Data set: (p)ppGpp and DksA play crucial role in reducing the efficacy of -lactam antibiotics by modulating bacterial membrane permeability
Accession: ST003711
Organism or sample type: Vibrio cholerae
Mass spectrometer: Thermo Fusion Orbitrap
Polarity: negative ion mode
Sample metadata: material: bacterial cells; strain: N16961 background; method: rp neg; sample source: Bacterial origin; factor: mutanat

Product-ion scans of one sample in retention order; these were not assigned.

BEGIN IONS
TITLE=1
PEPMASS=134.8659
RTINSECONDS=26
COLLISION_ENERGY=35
74.901 11
89.024 50
101.028 13
134.865 100
END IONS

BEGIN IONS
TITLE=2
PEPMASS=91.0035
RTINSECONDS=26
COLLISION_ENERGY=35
57.849 83
58.078 76
71.433 100
END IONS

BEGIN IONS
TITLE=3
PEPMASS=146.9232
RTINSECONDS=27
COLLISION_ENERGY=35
61.988 100
END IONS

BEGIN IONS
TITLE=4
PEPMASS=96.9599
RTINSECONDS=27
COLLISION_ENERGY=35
52.949 4
58.948 4
78.959 54
79.957 52
96.960 100
END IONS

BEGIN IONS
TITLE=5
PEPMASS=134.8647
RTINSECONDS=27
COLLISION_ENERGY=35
89.024 27
127.919 9
134.865 100
END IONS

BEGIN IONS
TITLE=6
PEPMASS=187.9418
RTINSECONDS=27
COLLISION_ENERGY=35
61.988 47
101.112 6
125.873 7
141.868 100
159.878 35
END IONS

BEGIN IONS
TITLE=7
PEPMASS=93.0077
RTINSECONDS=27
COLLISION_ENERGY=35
55.379 69
56.151 73
59.898 66
60.123 100
71.584 65
75.222 77
80.247 69
81.854 67
85.215 73
87.676 74
END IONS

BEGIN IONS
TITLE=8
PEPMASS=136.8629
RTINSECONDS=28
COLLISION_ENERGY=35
50.031 34
51.371 33
65.363 40
68.528 47
83.339 39
91.200 36
93.034 72
130.595 36
136.862 100
END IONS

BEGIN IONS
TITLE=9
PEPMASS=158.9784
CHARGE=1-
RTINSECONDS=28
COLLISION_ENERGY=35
70.929 17
102.988 100
103.108 16
130.983 73
END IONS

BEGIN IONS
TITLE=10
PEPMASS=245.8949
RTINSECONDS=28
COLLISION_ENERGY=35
61.988 100
90.007 9
120.074 9
149.978 10
149.990 14
199.902 17
END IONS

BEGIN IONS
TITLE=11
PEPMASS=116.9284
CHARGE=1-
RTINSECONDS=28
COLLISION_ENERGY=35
73.029 3
85.010 1
99.925 100
116.928 73
END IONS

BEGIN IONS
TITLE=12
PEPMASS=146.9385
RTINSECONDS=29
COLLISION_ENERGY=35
61.988 100
END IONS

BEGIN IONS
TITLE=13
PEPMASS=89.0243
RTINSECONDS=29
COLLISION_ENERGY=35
51.670 14
59.911 16
62.379 16
64.232 17
70.196 15
71.429 15
77.503 17
86.744 17
87.456 17
89.024 100
END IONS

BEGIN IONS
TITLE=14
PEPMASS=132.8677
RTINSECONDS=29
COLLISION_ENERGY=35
63.992 12
73.985 13
87.008 14
132.868 100
END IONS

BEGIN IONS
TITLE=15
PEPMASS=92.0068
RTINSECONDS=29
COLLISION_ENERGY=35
60.995 90
77.778 92
82.656 100
83.101 91
84.477 98
87.374 86
END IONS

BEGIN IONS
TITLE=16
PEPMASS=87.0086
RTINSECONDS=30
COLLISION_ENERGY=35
54.951 94
56.766 78
76.655 100
END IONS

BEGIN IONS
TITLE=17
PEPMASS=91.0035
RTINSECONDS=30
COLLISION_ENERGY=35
52.514 77
59.131 100
82.332 77
END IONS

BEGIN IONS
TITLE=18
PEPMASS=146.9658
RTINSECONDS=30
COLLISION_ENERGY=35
61.988 100
END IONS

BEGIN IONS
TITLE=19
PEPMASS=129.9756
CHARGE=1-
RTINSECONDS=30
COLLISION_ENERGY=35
57.986 2
61.988 100
65.128 3
67.314 2
75.384 2
75.723 3
84.442 3
103.763 2
116.465 3
119.240 2
END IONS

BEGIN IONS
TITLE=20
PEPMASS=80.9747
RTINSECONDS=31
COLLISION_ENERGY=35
55.487 100
60.901 99
END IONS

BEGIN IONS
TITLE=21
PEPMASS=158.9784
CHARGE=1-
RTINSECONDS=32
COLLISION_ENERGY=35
74.993 1
102.988 100
130.983 63
END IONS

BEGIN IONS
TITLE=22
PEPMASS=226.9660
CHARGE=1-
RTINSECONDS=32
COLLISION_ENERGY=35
61.988 3
64.935 1
70.999 7
86.994 13
93.909 4
102.988 41
114.988 5
130.983 100
137.898 3
158.978 39
END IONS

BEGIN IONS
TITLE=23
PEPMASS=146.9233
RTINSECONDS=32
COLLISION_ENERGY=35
61.988 100
END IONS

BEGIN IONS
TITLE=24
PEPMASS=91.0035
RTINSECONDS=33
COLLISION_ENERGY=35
54.708 100
75.098 92
81.089 93
END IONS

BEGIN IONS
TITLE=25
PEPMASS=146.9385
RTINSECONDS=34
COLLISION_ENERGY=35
50.576 12
59.833 12
60.212 13
61.988 100
77.524 14
87.778 11
94.776 12
104.796 13
105.944 13
121.752 12
END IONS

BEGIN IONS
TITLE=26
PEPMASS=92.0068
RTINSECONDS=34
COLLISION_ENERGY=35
50.466 93
81.619 100
85.813 99
END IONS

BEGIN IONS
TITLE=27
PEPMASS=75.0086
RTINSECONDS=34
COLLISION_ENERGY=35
69.684 13
71.000 14
71.606 13
72.900 14
75.008 100
END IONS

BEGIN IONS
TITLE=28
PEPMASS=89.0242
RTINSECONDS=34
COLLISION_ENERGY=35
59.792 21
63.701 24
67.520 25
68.470 21
75.702 23
78.618 21
80.564 23
89.024 100
END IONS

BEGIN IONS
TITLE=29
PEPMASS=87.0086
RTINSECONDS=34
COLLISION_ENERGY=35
51.457 68
52.247 69
56.285 65
63.752 77
65.412 74
67.460 75
70.528 72
87.008 100
END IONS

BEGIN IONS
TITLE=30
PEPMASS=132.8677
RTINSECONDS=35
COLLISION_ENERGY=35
51.561 79
52.561 84
109.018 100
126.749 85
END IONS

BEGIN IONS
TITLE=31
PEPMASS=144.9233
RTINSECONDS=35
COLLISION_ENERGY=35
51.794 48
60.780 47
63.036 44
63.170 51
66.068 56
100.933 100
END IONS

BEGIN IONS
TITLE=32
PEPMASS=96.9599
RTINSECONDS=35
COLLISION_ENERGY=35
58.148 2
62.125 2
63.402 2
78.959 89
79.957 45
87.826 2
96.960 100
END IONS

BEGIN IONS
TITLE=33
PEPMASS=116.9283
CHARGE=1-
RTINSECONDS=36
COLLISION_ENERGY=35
73.029 68
99.926 100
108.917 20
116.928 94
END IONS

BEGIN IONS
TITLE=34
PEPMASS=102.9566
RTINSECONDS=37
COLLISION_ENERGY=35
50.812 3
61.871 3
64.944 3
67.704 3
69.459 3
74.962 100
96.251 3
102.957 16
END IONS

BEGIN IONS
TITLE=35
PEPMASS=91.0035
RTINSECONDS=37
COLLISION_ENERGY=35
56.612 89
57.097 100
57.242 98
69.395 94
END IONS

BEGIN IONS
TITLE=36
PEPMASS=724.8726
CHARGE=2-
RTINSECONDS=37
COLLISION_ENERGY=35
92.928 100
94.925 71
150.886 17
152.883 20
208.845 22
210.842 32
266.804 28
268.801 78
270.798 29
278.829 17
END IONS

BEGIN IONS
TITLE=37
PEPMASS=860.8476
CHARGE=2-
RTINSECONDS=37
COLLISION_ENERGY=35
92.928 100
94.925 67
102.956 17
150.886 19
208.845 18
210.842 19
212.839 15
266.803 32
268.801 38
270.798 26
END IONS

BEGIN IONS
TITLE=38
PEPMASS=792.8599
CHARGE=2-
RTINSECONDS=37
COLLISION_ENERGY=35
92.928 98
94.925 52
208.845 28
210.842 33
266.804 66
268.801 100
270.798 28
326.760 29
558.594 41
560.591 41
END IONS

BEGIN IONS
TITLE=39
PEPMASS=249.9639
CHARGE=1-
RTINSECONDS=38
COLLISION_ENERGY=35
50.948 18
72.925 20
92.928 100
94.925 28
112.985 44
211.907 20
212.061 20
216.252 19
220.071 21
END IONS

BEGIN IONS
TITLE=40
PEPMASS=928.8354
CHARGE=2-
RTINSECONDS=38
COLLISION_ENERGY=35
92.928 100
94.925 71
96.922 9
102.956 7
150.886 9
152.884 14
210.842 11
266.803 14
268.801 15
270.798 12
END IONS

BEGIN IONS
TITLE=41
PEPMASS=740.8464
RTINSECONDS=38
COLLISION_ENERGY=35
92.928 100
94.925 56
96.922 12
150.886 17
152.883 14
208.845 8
210.842 16
266.803 15
268.801 28
270.798 19
END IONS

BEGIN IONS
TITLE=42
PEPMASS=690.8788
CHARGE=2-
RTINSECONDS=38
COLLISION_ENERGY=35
92.928 100
94.925 58
150.886 20
152.883 24
208.845 25
210.842 22
266.804 49
268.801 68
270.798 41
326.759 17
END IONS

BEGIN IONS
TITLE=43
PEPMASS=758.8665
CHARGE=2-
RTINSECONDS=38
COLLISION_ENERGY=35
92.928 100
94.925 57
96.922 10
150.886 15
152.883 17
208.844 9
210.842 15
266.804 23
268.800 24
270.798 25
END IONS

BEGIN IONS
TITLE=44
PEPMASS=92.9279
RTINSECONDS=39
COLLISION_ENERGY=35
92.928 100
END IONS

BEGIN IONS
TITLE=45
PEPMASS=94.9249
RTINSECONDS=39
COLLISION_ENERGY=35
94.925 100
END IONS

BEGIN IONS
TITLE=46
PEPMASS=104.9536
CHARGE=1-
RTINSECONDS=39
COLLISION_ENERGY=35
69.133 48
76.959 100
90.157 47
END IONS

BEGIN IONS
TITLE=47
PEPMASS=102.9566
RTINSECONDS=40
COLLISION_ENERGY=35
52.478 18
66.550 20
67.073 19
67.390 20
74.269 23
74.962 100
86.517 19
END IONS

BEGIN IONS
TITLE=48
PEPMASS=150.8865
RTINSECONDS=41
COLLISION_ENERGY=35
92.928 100
END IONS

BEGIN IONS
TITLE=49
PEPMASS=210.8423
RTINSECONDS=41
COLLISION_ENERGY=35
92.928 100
94.925 99
152.883 1
END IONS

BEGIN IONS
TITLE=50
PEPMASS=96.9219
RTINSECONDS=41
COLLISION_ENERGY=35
78.959 100
79.957 2
96.922 12
END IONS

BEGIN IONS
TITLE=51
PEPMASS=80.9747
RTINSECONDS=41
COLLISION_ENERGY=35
57.612 40
74.536 34
79.121 37
80.974 100
END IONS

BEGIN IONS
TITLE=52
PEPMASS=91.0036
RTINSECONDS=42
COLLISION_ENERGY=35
51.064 99
51.974 99
69.878 97
78.009 100
END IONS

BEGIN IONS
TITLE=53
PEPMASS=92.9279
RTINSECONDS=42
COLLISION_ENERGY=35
63.899 2
68.939 1
82.032 1
92.928 100
END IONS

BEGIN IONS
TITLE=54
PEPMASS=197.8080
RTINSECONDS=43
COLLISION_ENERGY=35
160.842 38
162.839 100
197.808 32
END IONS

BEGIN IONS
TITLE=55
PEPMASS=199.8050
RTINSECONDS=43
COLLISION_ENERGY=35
162.839 100
164.836 91
199.805 45
END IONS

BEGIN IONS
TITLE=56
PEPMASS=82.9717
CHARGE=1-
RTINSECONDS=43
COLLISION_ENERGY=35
50.677 73
57.637 70
61.442 70
64.031 72
72.124 68
73.977 65
76.438 91
82.972 100
END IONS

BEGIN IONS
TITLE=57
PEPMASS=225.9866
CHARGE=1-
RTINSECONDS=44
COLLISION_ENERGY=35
55.996 2
78.918 3
78.959 2
95.991 2
100.040 31
140.033 8
149.095 2
168.027 100
210.088 2
225.987 6
END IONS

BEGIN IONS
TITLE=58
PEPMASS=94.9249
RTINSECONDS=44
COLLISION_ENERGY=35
70.923 7
79.957 20
94.925 100
END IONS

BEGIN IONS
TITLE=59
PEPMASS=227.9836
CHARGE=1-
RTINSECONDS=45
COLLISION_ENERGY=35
54.966 10
62.980 8
74.091 9
78.959 18
93.909 15
100.040 25
137.899 10
140.032 11
168.027 100
183.878 9
END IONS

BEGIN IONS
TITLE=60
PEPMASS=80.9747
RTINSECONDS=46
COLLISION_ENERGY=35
80.974 100
END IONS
